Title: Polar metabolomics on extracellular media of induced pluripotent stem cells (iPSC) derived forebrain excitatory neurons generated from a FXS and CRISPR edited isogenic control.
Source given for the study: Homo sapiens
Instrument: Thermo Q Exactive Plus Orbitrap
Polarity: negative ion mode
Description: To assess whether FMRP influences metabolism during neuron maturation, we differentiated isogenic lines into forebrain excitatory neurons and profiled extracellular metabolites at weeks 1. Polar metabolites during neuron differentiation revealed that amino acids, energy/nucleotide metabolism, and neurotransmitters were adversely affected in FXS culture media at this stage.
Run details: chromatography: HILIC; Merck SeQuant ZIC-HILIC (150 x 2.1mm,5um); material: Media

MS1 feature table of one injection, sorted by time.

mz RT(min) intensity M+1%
196.072 9.85 3.6e4 -
231.100 9.85 3.5e4 -
268.095 9.85 3.4e4 -
231.088 9.85 3.4e4 -
177.041 9.88 5.7e4 -
529.020 9.88 5.5e4 14
296.045 9.88 5.2e4 -
125.023 9.88 4.9e4 -
154.983 9.88 3.7e4 -
136.039 9.88 3.4e4 -
154.995 9.90 7.9e4 -
381.085 9.90 7.2e4 10
115.029 9.90 5.1e4 -
250.057 9.90 4.7e4 -
182.056 9.90 3.2e4 -
312.995 9.93 1.4e5 -
194.905 9.93 4.4e4 -
100.003 9.95 3.9e4 -
109.003 9.95 3.5e4 -
370.087 9.97 5.1e4 -
490.179 9.97 4.2e4 -
151.076 9.97 4.0e4 -
278.013 9.98 8.0e4 -
80.964 10.00 3.0e5 -
78.958 10.00 2.7e5 -
90.970 10.02 2.9e5 -
201.089 10.02 4.8e4 -
151.039 10.02 3.7e4 -
141.030 10.02 3.6e4 -
180.957 10.05 4.1e4 -
122.967 10.05 3.4e4 -
176.043 10.07 7.5e4 -
72.008 10.07 3.8e4 -
93.045 10.09 6.5e4 -
80.964 10.12 3.2e5 -
122.975 10.12 3.7e4 -
117.045 10.12 3.4e4 -
349.137 10.14 1.1e5 14
77.968 10.14 3.3e4 -
357.140 10.17 3.5e4 -
251.097 10.19 1.3e5 -
215.115 10.19 9.9e4 -
468.129 10.19 4.4e4 -
139.014 10.19 3.5e4 -
187.108 10.24 2.1e5 -
329.134 10.24 6.6e4 -
137.046 10.24 5.5e4 -
123.030 10.24 4.0e4 -
192.077 10.24 3.9e4 -
146.046 10.24 3.5e4 -
80.964 10.26 2.9e5 -
321.131 10.26 1.3e5 17
302.050 10.26 1.1e5 8
187.073 10.26 3.5e4 -
163.039 10.26 3.2e4 -
236.078 10.29 3.0e5 9
227.105 10.29 5.0e4 -
144.019 10.29 4.2e4 -
277.141 10.29 4.2e4 -
201.089 10.29 3.4e4 -
118.050 10.31 2.8e5 -
110.071 10.31 5.1e4 -
177.041 10.31 5.1e4 -
149.054 10.31 4.6e4 -
212.057 10.31 4.4e4 -
172.070 10.31 4.3e4 -
117.045 10.31 3.7e4 -
197.083 10.31 3.6e4 -
196.072 10.31 3.5e4 -
119.043 10.33 3.6e4 -
224.916 10.38 4.7e4 -
176.941 10.41 6.7e4 -
216.928 10.41 6.1e4 -
258.892 10.41 3.5e4 -
152.926 10.43 5.4e4 -
173.957 10.43 3.3e4 -
174.946 10.46 4.8e4 -
106.980 10.46 4.4e4 -
211.097 10.46 3.8e4 -
136.051 10.48 3.1e5 -
172.957 10.48 2.4e5 -
264.101 10.48 8.5e4 -
192.919 10.48 7.3e4 -
190.062 10.48 5.3e4 -
115.029 10.48 4.3e4 -
170.046 10.48 4.2e4 -
132.039 10.48 4.0e4 -
201.089 10.48 3.6e4 -
187.073 10.48 3.5e4 -
137.046 10.48 3.4e4 -
197.083 10.48 3.4e4 -
189.041 10.48 3.3e4 -
219.562 10.50 2.1e5 30
233.087 10.50 9.1e4 -
156.942 10.50 8.9e4 -
177.041 10.50 4.4e4 -
122.966 10.50 4.2e4 -
119.035 10.50 4.0e4 -
76.003 10.50 3.9e4 -
79.029 10.50 3.4e4 -
90.970 10.53 3.1e5 -
162.959 10.53 9.6e4 -
462.115 10.53 3.6e4 -
158.943 10.55 6.6e4 -
352.089 10.55 3.7e4 11
212.057 10.55 3.6e4 -
180.077 10.55 3.5e4 -
158.126 10.55 3.4e4 -
227.068 10.55 3.4e4 -
199.969 10.58 1.8e5 -
154.946 10.58 1.0e5 -
222.915 10.58 5.1e4 -
140.965 10.58 3.9e4 -
148.961 10.58 3.5e4 -
187.098 10.58 3.3e4 -
228.932 10.60 4.8e4 -
136.949 10.63 5.8e4 -
136.961 10.63 3.5e4 -
80.964 10.65 3.3e5 -
134.046 10.65 2.9e5 -
118.050 10.65 2.0e5 -
180.957 10.65 6.0e4 -
118.950 10.65 4.4e4 -
146.965 10.65 4.0e4 -
134.071 10.67 9.0e4 -
241.084 10.67 7.3e4 -
229.084 10.67 5.7e4 -
253.084 10.67 4.9e4 -
227.105 10.67 4.7e4 -
222.078 10.67 4.2e4 -
227.068 10.67 4.1e4 -
254.105 10.67 3.7e4 -
126.935 10.70 3.0e5 -
117.019 10.72 1.0e5 -
96.959 10.72 9.4e4 -
143.035 10.72 7.4e4 -
226.073 10.72 7.2e4 -
182.046 10.72 6.5e4 -
232.084 10.72 6.2e4 -
127.050 10.72 5.3e4 -
212.057 10.72 4.8e4 -
239.068 10.72 4.2e4 -
119.034 10.72 3.5e4 -
220.084 10.72 3.5e4 -
215.068 10.72 3.4e4 -
199.098 10.72 3.4e4 -
196.072 10.75 3.3e4 -
374.950 10.77 5.6e4 6
298.955 10.80 5.9e4 -
396.932 10.80 3.3e4 -
276.973 10.80 1.3e5 10
194.905 10.82 1.3e5 -
174.016 10.82 8.5e4 -
107.037 10.82 5.1e4 -
151.039 10.82 3.2e4 -
80.964 10.87 3.3e5 -
126.935 10.87 3.0e5 -
116.927 10.87 1.9e5 -
117.019 10.87 1.1e5 -
115.014 10.87 4.4e4 -
87.044 10.89 2.5e5 -
121.028 10.89 2.0e5 -
88.987 10.89 1.7e5 -
228.089 10.89 1.2e5 -
89.013 10.89 1.0e5 -
211.073 10.89 9.3e4 -
147.030 10.89 9.3e4 -
172.051 10.89 9.2e4 -
134.071 10.89 9.0e4 -
243.100 10.89 8.5e4 -
185.046 10.89 8.3e4 -
241.084 10.89 8.1e4 -
239.105 10.89 7.9e4 -
176.082 10.89 7.7e4 -
199.073 10.89 7.5e4 -
226.073 10.89 7.2e4 -
115.029 10.89 6.8e4 -
148.062 10.89 6.7e4 -
230.105 10.89 6.7e4 -
176.057 10.89 6.6e4 -
217.073 10.89 6.5e4 -
242.105 10.89 6.4e4 -
224.094 10.89 6.2e4 -
240.089 10.89 5.9e4 -
172.070 10.89 5.7e4 -
177.041 10.89 5.7e4 -
223.073 10.89 5.7e4 -
176.046 10.89 5.7e4 -
197.083 10.89 5.6e4 -
219.088 10.89 5.5e4 -
253.084 10.89 5.4e4 -
188.093 10.89 5.4e4 -
215.093 10.89 5.4e4 -
187.073 10.89 5.4e4 -
117.045 10.89 5.2e4 -
108.032 10.89 5.0e4 -
227.105 10.89 4.9e4 -
410.946 10.89 4.8e4 -
180.077 10.89 4.7e4 -
244.084 10.89 4.7e4 -
